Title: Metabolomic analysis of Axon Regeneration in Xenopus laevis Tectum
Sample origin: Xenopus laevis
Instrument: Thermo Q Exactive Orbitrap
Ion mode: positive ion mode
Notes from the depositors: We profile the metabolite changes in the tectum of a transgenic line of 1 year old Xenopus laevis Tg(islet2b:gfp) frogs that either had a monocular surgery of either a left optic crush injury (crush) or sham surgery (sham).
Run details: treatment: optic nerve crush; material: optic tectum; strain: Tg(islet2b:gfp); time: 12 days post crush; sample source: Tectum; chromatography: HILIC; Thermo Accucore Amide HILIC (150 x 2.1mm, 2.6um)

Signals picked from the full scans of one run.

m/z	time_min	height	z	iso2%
144.982	1.72	5.4e5	-	-
523.321	1.72	5.3e5	-	-
296.294	1.72	5.3e5	-	-
468.440	1.72	5.3e5	-	-
251.185	1.72	5.2e5	-	-
483.247	1.72	5.1e5	-	-
130.159	1.72	5.0e5	-	-
699.425	1.72	4.9e5	-	-
434.266	1.72	4.8e5	-	-
330.226	1.72	4.8e5	-	-
719.351	1.72	4.7e5	-	-
524.315	1.72	4.6e5	1	-
438.378	1.72	4.5e5	-	-
608.383	1.72	4.5e5	-	-
296.242	1.72	4.4e5	-	-
121.016	1.72	4.3e5	-	-
371.091	1.72	4.3e5	-	-
153.138	1.72	4.1e5	-	-
342.101	1.72	4.1e5	-	-
312.362	1.72	4.1e5	-	-
399.249	1.72	4.1e5	-	-
525.287	1.72	4.0e5	-	-
195.149	1.72	3.9e5	-	-
387.086	1.72	3.9e5	-	-
179.063	1.72	3.9e5	-	-
585.287	1.72	3.9e5	-	-
283.174	1.72	3.8e5	-	-
270.315	1.72	3.7e5	-	-
589.270	1.72	3.7e5	-	-
506.323	1.72	3.6e5	-	-
158.154	1.72	3.6e5	-	-
615.325	1.72	3.6e5	-	-
104.105	1.72	3.6e5	-	-
499.221	1.72	3.6e5	-	-
729.416	1.72	3.5e5	-	-
410.346	1.72	3.5e5	-	-
173.078	1.72	3.5e5	-	-
148.096	1.72	3.5e5	-	-
173.107	1.72	3.4e5	-	-
313.198	1.72	3.3e5	-	-
302.283	1.72	3.3e5	-	-
571.299	1.72	3.3e5	-	-
139.050	1.72	3.3e5	-	-
440.357	1.72	3.3e5	-	-
642.368	1.72	3.2e5	-	-
480.289	1.72	3.2e5	-	-
328.138	1.72	3.2e5	-	-
228.232	1.72	3.2e5	-	-
277.077	1.72	3.1e5	-	-
330.315	1.72	3.1e5	-	-
140.068	1.72	3.1e5	-	-
340.320	1.72	3.1e5	-	-
659.351	1.72	3.0e5	-	-
763.378	1.72	3.0e5	-	-
474.268	1.72	3.0e5	-	-
215.125	1.72	3.0e5	-	-
168.065	1.72	3.0e5	-	-
380.336	1.72	3.0e5	-	-
550.349	1.72	3.0e5	-	-
460.310	1.72	2.9e5	-	-
156.042	1.72	2.9e5	-	-
484.167	1.72	2.9e5	-	-
160.133	1.72	2.8e5	-	-
708.510	1.72	2.8e5	-	-
487.359	1.72	2.7e5	-	-
342.211	1.72	2.7e5	-	-
479.358	1.72	2.7e5	-	-
462.297	1.72	2.7e5	-	-
462.241	1.72	2.7e5	-	-
396.331	1.72	2.6e5	-	-
560.327	1.72	2.5e5	-	-
252.143	1.72	2.5e5	-	-
280.190	1.72	2.5e5	-	-
150.127	1.72	2.5e5	-	-
452.320	1.72	2.5e5	-	-
358.258	1.72	2.4e5	-	-
334.286	1.72	2.4e5	-	-
604.352	1.72	2.4e5	-	-
129.138	1.72	2.4e5	-	-
495.089	1.72	2.4e5	-	-
202.180	1.72	2.4e5	-	-
193.181	1.72	2.4e5	-	-
82.053	1.72	2.3e5	-	-
557.178	1.72	2.3e5	-	-
569.313	1.72	2.3e5	-	-
219.094	1.72	2.2e5	-	-
438.238	1.72	2.2e5	-	-
428.336	1.72	2.1e5	-	-
444.307	1.72	2.1e5	-	-
230.247	1.72	2.1e5	-	-
250.201	1.72	2.1e5	-	-
657.396	1.72	2.1e5	-	-
316.320	1.72	2.1e5	-	-
366.320	1.72	2.0e5	-	-
329.235	1.72	1.9e5	-	-
474.290	1.72	1.9e5	-	-
206.102	1.72	1.9e5	-	-
97.040	1.72	1.8e5	-	-
431.245	1.72	1.8e5	-	-
658.508	1.72	1.7e5	-	-
222.169	1.72	1.7e5	-	-
702.534	1.72	1.7e5	-	-
511.084	1.72	1.6e5	-	-
560.414	1.72	1.5e5	-	-
571.459	1.72	1.5e5	-	-
648.378	1.72	1.4e5	-	-
485.244	1.72	1.4e5	-	-
479.094	1.72	1.4e5	-	-
629.312	1.72	1.4e5	-	-
473.263	1.72	1.3e5	-	-
106.086	1.72	1.3e5	-	-
159.112	1.72	1.3e5	-	-
358.242	1.72	1.2e5	-	-
536.363	1.72	1.2e5	-	-
336.310	1.72	1.2e5	-	-
81.045	1.79	1.3e5	-	-
180.058	1.83	3.9e5	-	-
133.076	1.83	3.3e5	-	-
460.268	1.83	2.5e5	1	-
240.180	1.83	2.1e5	-	-
220.090	1.83	1.8e5	-	-
393.285	1.83	1.7e5	-	-
195.122	1.83	1.6e5	-	-
206.082	1.83	1.6e5	-	-
421.316	1.83	1.6e5	-	-
462.348	1.83	1.4e5	-	-
239.148	1.83	1.1e5	-	-
300.325	1.84	8.3e5	-	-
102.128	1.84	8.0e5	-	-
105.110	1.84	7.9e5	-	-
118.086	1.84	7.1e5	-	-
88.112	1.84	6.3e5	-	-
282.315	1.84	6.1e5	1	-
79.990	1.84	5.8e5	-	-
261.130	1.84	5.6e5	-	-
118.123	1.84	5.5e5	-	-
305.156	1.84	5.4e5	1	-
217.104	1.84	5.3e5	1	-
318.291	1.84	5.3e5	1	48
125.107	1.84	5.1e5	-	-
273.166	1.84	4.2e5	-	-
132.003	1.84	3.7e5	-	-
346.309	1.84	3.3e5	1	-
132.102	1.84	3.2e5	-	-
203.175	1.84	3.1e5	-	-
116.107	1.84	3.0e5	-	-
349.182	1.84	2.9e5	-	-
198.097	1.84	2.6e5	-	-
228.268	1.84	2.6e5	1	-
318.278	1.84	2.6e5	1	-
106.086	1.84	2.6e5	-	-
393.208	1.84	2.6e5	-	-
365.156	1.84	2.4e5	-	-
141.138	1.84	2.3e5	-	-
212.149	1.84	2.3e5	-	-
453.208	1.84	2.3e5	-	-
308.242	1.84	2.3e5	-	-
597.338	1.84	2.2e5	-	-
342.336	1.84	2.1e5	-	-
321.130	1.84	2.1e5	-	-
326.377	1.84	2.1e5	-	-
155.144	1.84	2.0e5	-	-
277.104	1.84	2.0e5	-	-
208.117	1.84	1.9e5	-	-
631.299	1.84	1.9e5	-	-
409.182	1.84	1.9e5	1	-
314.304	1.84	1.9e5	-	-
587.273	1.84	1.8e5	-	-
366.291	1.84	1.8e5	-	-
144.982	1.84	1.8e5	-	-
130.159	1.84	1.8e5	-	-
242.283	1.84	1.7e5	-	-
139.050	1.84	1.7e5	-	-
119.118	1.84	1.6e5	-	-
553.312	1.84	1.6e5	-	-
497.234	1.84	1.6e5	1	-
312.289	1.84	1.5e5	-	-
285.327	1.84	1.4e5	-	-
123.055	1.84	1.4e5	-	-
173.078	1.84	1.4e5	-	-
114.066	1.84	1.4e5	-	-
509.286	1.84	1.4e5	-	-
541.260	1.84	1.3e5	-	-
641.364	1.84	1.3e5	-	-
233.078	1.84	1.3e5	-	-
331.208	1.84	1.2e5	-	-
675.325	1.84	1.2e5	-	-
114.128	1.84	1.2e5	-	-
483.247	1.84	1.2e5	-	-
527.273	1.84	1.1e5	-	-
543.247	1.84	1.1e5	-	-
313.198	1.84	1.1e5	-	-
153.138	1.84	1.1e5	-	-
114.111	1.84	1.1e5	-	-
449.286	1.84	1.0e5	-	-
653.413	1.84	1.0e5	-	-
571.299	1.84	9.6e4	-	-
615.325	1.84	9.5e4	-	-
234.204	1.84	9.4e4	-	-
270.278	1.84	9.3e4	-	-
121.974	1.84	9.3e4	-	-
374.341	1.84	9.2e4	-	-
656.392	1.88	1.2e5	-	-
565.361	1.90	1.4e5	1	-
372.258	1.90	1.1e5	-	-
416.284	1.90	9.4e4	-	-
111.092	2.05	1.5e6	-	-
597.339	2.05	1.4e6	1	-
654.396	2.05	1.4e6	1	30
328.232	2.05	1.4e6	1	37
664.462	2.05	1.4e6	1	-
453.209	2.05	1.4e6	1	-
277.113	2.05	1.3e6	1	-
208.118	2.05	1.3e6	-	-
313.320	2.05	1.2e6	1	-
155.144	2.05	1.2e6	-	-
144.982	2.05	1.2e6	-	-
251.185	2.05	1.2e6	-	-
698.423	2.05	1.2e6	1	32
270.279	2.05	1.1e6	1	16
348.325	2.05	1.1e6	-	-
312.289	2.05	1.1e6	1	-
132.003	2.05	1.1e6	-	-
631.300	2.05	1.1e6	1	35
393.208	2.05	1.1e6	1	-
139.050	2.05	1.1e6	-	-
444.331	2.05	1.1e6	1	-
239.148	2.05	1.1e6	-	-
97.076	2.05	1.0e6	-	-
271.274	2.05	1.0e6	1	-
553.313	2.05	1.0e6	1	-
182.190	2.05	1.0e6	-	-
652.410	2.05	1.0e6	1	-
641.365	2.05	1.0e6	1	-
337.146	2.05	1.0e6	1	-
119.118	2.05	1.0e6	-	-
366.291	2.05	1.0e6	1	28
121.974	2.05	9.6e5	-	-
587.274	2.05	9.6e5	1	33
285.290	2.05	9.5e5	1	-
478.292	2.05	9.4e5	1	28
160.133	2.05	9.3e5	-	-
296.294	2.05	9.2e5	-	-
497.235	2.05	9.1e5	1	-
493.312	2.05	9.1e5	1	-
242.284	2.05	9.1e5	-	-
153.138	2.05	9.0e5	-	-
196.206	2.05	9.0e5	-	-
195.149	2.05	9.0e5	-	-
541.261	2.05	8.9e5	-	-
299.305	2.05	8.8e5	-	-
708.488	2.05	8.5e5	1	-
82.053	2.05	8.3e5	-	-
675.326	2.05	8.3e5	1	33
368.424	2.05	8.2e5	1	-
460.268	2.05	8.1e5	1	-
437.235	2.05	8.0e5	1	-
338.260	2.05	7.7e5	1	30
114.128	2.05	7.5e5	-	-
137.059	2.05	7.5e5	-	-
421.316	2.05	7.4e5	-	-
127.123	2.05	7.4e5	-	-
91.055	2.05	7.4e5	-	-
172.980	2.05	7.3e5	-	-
685.391	2.05	7.3e5	1	-
509.287	2.05	7.3e5	-	-
146.019	2.05	7.2e5	-	-
543.248	2.05	6.9e5	-	-
258.279	2.05	6.9e5	-	-
158.154	2.05	6.8e5	-	-
220.090	2.05	6.8e5	-	-
449.286	2.05	6.8e5	-	-
308.242	2.05	6.7e5	-	-
102.055	2.05	6.7e5	-	-
188.164	2.05	6.7e5	-	-
414.147	2.05	6.7e5	1	-
148.097	2.05	6.4e5	-	-
233.078	2.05	6.4e5	-	-
585.287	2.05	6.4e5	1	-
719.352	2.05	6.3e5	1	32
180.088	2.05	6.3e5	-	-
742.449	2.05	6.3e5	1	15
129.139	2.05	6.2e5	-	-
123.055	2.05	6.1e5	-	-
340.320	2.05	6.1e5	-	-
97.040	2.05	6.1e5	-	-
215.125	2.05	6.0e5	-	-
629.313	2.05	6.0e5	-	-
537.339	2.05	5.9e5	1	-
372.258	2.05	5.9e5	-	-
296.243	2.05	5.8e5	-	-
330.315	2.05	5.8e5	-	-
481.261	2.05	5.8e5	-	-
527.273	2.05	5.8e5	1	43
371.091	2.05	5.7e5	-	-
90.092	2.05	5.6e5	-	-
393.285	2.05	5.6e5	-	-
101.108	2.05	5.5e5	-	-
313.198	2.05	5.5e5	-	-
146.980	2.05	5.3e5	-	-
94.066	2.05	5.3e5	-	-
483.247	2.05	5.3e5	-	-
172.169	2.05	5.2e5	-	-
150.128	2.05	5.2e5	-	-
122.096	2.05	5.2e5	-	-
483.164	2.05	5.1e5	1	-
472.362	2.05	5.1e5	-	-
374.341	2.05	5.1e5	-	-
173.107	2.05	5.0e5	-	-
571.300	2.05	4.9e5	-	-
228.232	2.05	4.9e5	-	-
193.181	2.05	4.8e5	-	-
174.149	2.05	4.7e5	-	-
400.305	2.05	4.6e5	-	-
387.086	2.05	4.6e5	-	-
168.065	2.05	4.5e5	-	-
506.323	2.05	4.5e5	1	11
140.068	2.05	4.5e5	-	-
752.514	2.05	4.4e5	1	-
312.362	2.05	4.4e5	-	-
250.201	2.05	4.4e5	-	-
581.365	2.05	4.4e5	-	-
202.180	2.05	4.4e5	-	-
786.475	2.05	4.4e5	1	11
440.409	2.05	4.3e5	-	-
331.208	2.05	4.3e5	-	-
434.266	2.05	4.2e5	-	-
270.315	2.05	4.2e5	-	-
252.144	2.05	4.1e5	-	-
272.294	2.05	4.1e5	-	-
240.967	2.05	4.0e5	-	-
71.082	2.05	4.0e5	-	-
763.378	2.05	3.9e5	-	-
525.287	2.05	3.9e5	-	-
222.170	2.05	3.9e5	-	-
302.284	2.05	3.9e5	-	-
173.078	2.05	3.9e5	-	-
368.351	2.05	3.8e5	-	-
356.315	2.05	3.8e5	-	-
729.417	2.05	3.8e5	-	-
81.988	2.05	3.8e5	-	-
280.190	2.05	3.7e5	-	-
117.102	2.05	3.7e5	-	-
516.389	2.05	3.7e5	-	-
280.299	2.05	3.7e5	-	-
277.077	2.05	3.7e5	-	-
495.089	2.05	3.6e5	-	-
438.378	2.05	3.6e5	-	-
159.113	2.05	3.6e5	-	-
465.260	2.05	3.6e5	-	-
268.211	2.05	3.6e5	-	-
148.133	2.05	3.5e5	-	-
254.284	2.05	3.5e5	-	-
155.118	2.05	3.5e5	-	-
144.138	2.05	3.5e5	-	-
283.174	2.05	3.4e5	-	-
206.102	2.05	3.4e5	-	-
416.284	2.05	3.4e5	-	-
499.221	2.05	3.3e5	-	-
449.348	2.05	3.3e5	-	-
255.156	2.05	3.3e5	-	-
796.540	2.05	3.2e5	-	-
108.081	2.05	3.2e5	-	-
155.154	2.05	3.1e5	-	-
615.326	2.05	3.1e5	-	-
625.391	2.05	3.1e5	-	-
462.348	2.05	3.1e5	1	39
179.063	2.05	3.0e5	-	-
416.227	2.05	3.0e5	-	-
462.241	2.05	3.0e5	-	-
347.130	2.05	3.0e5	-	-
773.443	2.05	3.0e5	-	-
334.286	2.05	2.9e5	-	-
358.258	2.05	2.9e5	-	-
830.501	2.05	2.9e5	-	-
230.247	2.05	2.9e5	-	-
336.273	2.05	2.8e5	-	-
303.141	2.05	2.8e5	-	-
156.042	2.05	2.8e5	-	-
556.441	2.05	2.8e5	-	-
106.086	2.05	2.8e5	-	-
123.971	2.05	2.8e5	-	-
226.951	2.05	2.8e5	-	-
398.240	2.05	2.8e5	-	-
570.456	2.05	2.7e5	-	-
613.340	2.05	2.7e5	-	-
482.404	2.05	2.6e5	-	-
545.245	2.05	2.6e5	-	-
212.201	2.05	2.6e5	-	-
328.138	2.05	2.6e5	-	-
569.313	2.05	2.6e5	-	-
468.389	2.05	2.6e5	-	-
242.247	2.05	2.5e5	-	-
428.336	2.05	2.5e5	-	-
405.052	2.05	2.5e5	-	-
512.415	2.05	2.5e5	-	-
460.310	2.05	2.5e5	-	-
165.138	2.05	2.5e5	-	-
386.237	2.05	2.5e5	-	-
91.054	2.05	2.4e5	-	-
